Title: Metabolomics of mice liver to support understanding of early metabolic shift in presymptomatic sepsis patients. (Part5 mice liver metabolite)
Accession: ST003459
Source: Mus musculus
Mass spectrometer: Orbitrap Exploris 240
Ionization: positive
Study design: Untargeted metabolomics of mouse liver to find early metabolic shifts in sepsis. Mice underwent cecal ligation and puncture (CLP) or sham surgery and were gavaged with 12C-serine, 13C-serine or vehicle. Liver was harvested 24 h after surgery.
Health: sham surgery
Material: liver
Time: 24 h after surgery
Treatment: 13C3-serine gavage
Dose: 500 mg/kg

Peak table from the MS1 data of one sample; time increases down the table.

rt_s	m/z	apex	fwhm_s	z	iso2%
744	313.274	6.4e5	7	1	-
744	471.796	5.3e5	3	-	-
744	507.793	4.1e5	3	-	-
744	294.920	3.7e5	3	-	-
744	521.773	3.7e5	5	-	-
744	470.812	3.3e5	4	-	-
744	439.379	2.5e5	26	1	-
744	481.817	1.4e5	78	-	-
744	587.366	1.1e5	83	-	-
745	289.274	3.2e5	7	-	-
745	438.379	2.9e5	7	-	-
745	385.379	2.1e5	7	-	-
745	369.240	1.5e5	7	-	-
746	427.303	2.0e5	7	-	-
746	114.066	9.7e4	118	-	-
747	394.353	2.2e5	7	-	-
747	139.112	9.9e4	13	-	-
747	333.300	3.0e5	11	-	-
747	350.327	1.8e5	9	-	-
747	377.326	9.3e4	8	-	-
748	554.428	2.5e5	7	-	-
748	139.075	9.3e4	29	-	-
749	348.275	2.1e5	7	-	-
749	281.912	1.0e5	130	-	-
749	125.096	9.3e4	109	-	-
750	485.811	1.1e6	3	-	-
750	503.822	5.8e5	3	-	-
750	507.793	3.1e5	3	-	-
750	521.772	3.0e5	3	-	-
750	471.796	3.0e5	4	-	-
750	470.812	2.8e5	3	-	-
750	181.987	9.9e4	22	-	-
751	904.591	1.6e5	70	-	-
752	510.400	2.2e5	8	1	-
752	99.044	9.5e4	85	-	-
753	87.084	2.0e5	14	-	-
753	760.582	1.2e5	22	-	-
755	595.371	1.0e5	7	-	-
757	200.164	9.4e4	9	-	-
757	716.552	1.4e5	12	-	-
